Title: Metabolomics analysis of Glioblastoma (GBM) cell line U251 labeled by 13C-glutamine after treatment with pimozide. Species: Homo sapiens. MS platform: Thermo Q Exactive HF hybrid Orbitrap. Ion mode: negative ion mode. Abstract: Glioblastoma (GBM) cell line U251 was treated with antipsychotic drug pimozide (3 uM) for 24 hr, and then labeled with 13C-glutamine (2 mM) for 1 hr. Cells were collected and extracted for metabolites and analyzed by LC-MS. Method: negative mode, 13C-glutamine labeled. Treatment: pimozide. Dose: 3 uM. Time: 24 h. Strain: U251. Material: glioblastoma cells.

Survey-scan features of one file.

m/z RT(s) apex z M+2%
162.982 251 2.6e6 1 -
135.971 251 1.5e7 1 4
182.989 257 2.4e6 1 -
112.986 259 9.2e6 - -
320.062 259 2.0e7 1 -
302.051 259 4.9e6 - -
85.004 264 9.1e6 - -
134.895 266 2.6e6 - -
116.929 267 4.2e6 - -
190.054 268 3.7e6 1 5
182.989 269 2.7e6 1 -
100.934 271 6.5e6 - -
115.921 272 2.8e6 - -
144.923 272 4.1e6 - -
89.024 276 1.3e8 1 1
243.968 276 2.2e7 1 -
129.056 276 3.3e6 - -
197.808 278 4.8e6 - -
195.811 278 4.0e6 1 -
199.805 278 2.2e6 - -
99.926 279 9.2e6 - -
100.934 281 5.4e6 - -
115.921 282 2.3e6 1 -
144.923 282 3.2e6 - -
241.144 283 3.0e6 1 2
130.051 284 2.9e6 1 2
149.995 284 2.6e6 1 -
162.023 284 4.5e6 1 4
113.003 284 2.7e6 - -
159.066 284 2.3e6 1 -
248.973 284 6.5e6 1 -
145.051 284 3.0e6 1 -
115.040 284 2.6e6 1 -
131.035 286 5.5e6 1 1
135.971 286 2.2e6 1 5
112.986 287 1.7e7 1 -
68.996 287 2.7e6 1 -
332.096 287 4.0e6 1 2
192.034 288 8.3e6 1 4
165.019 288 1.3e7 1 1
121.029 288 3.4e6 1 -
411.144 288 4.3e6 1 6
218.103 288 2.0e8 1 1
318.028 288 7.8e6 1 5
437.214 288 4.4e7 1 4
254.080 289 3.7e6 1 32
281.099 289 6.8e6 1 2
197.808 289 2.5e6 - -
134.895 289 2.4e6 - -
195.811 289 2.0e6 - -
100.934 291 5.0e6 - -
144.923 291 3.4e6 - -
115.004 291 2.2e6 1 -
100.961 291 2.3e6 - -
115.921 291 2.2e6 - -
117.019 294 8.4e6 1 10
121.033 294 8.0e6 - -
61.988 295 4.6e6 - -
75.009 295 2.2e6 1 -
99.926 295 2.7e6 - -
153.982 297 2.5e6 1 4
161.046 300 1.2e7 1 2
133.052 302 1.9e7 - -
128.035 303 5.5e6 - -
257.819 304 2.3e6 - -
255.822 304 2.4e6 - -
146.046 305 2.2e6 1 -
353.049 307 3.1e6 1 4
61.988 308 4.3e7 1 1
243.899 308 6.4e6 - -
245.894 308 2.4e6 - -
302.066 316 2.5e6 1 31
312.095 317 6.2e6 1 2
279.039 317 5.8e6 1 31
243.062 317 2.9e6 1 2
173.009 325 6.0e6 1 12
177.023 325 4.3e6 - -
134.047 334 2.9e6 1 -
231.931 335 2.8e6 1 -
301.769 338 3.0e6 - -
299.771 338 2.0e6 - -
345.719 339 1.8e6 - -
80.917 339 4.6e6 - -
78.919 339 4.5e6 - -
188.056 342 1.2e7 1 1
146.046 342 1.1e7 - -
147.030 343 7.9e6 1 1
267.073 343 3.4e6 1 -
152.047 343 2.0e6 - -
166.018 345 2.7e6 - -
155.010 346 2.0e6 1 6
208.028 349 1.4e7 1 4
164.072 349 4.8e7 1 1
255.822 352 1.7e7 - -
257.819 352 1.7e7 - -
193.816 352 2.2e6 - -
197.808 352 4.5e7 - -
195.811 352 3.7e7 - -
199.805 352 2.1e7 1 22
259.815 352 6.0e6 - -
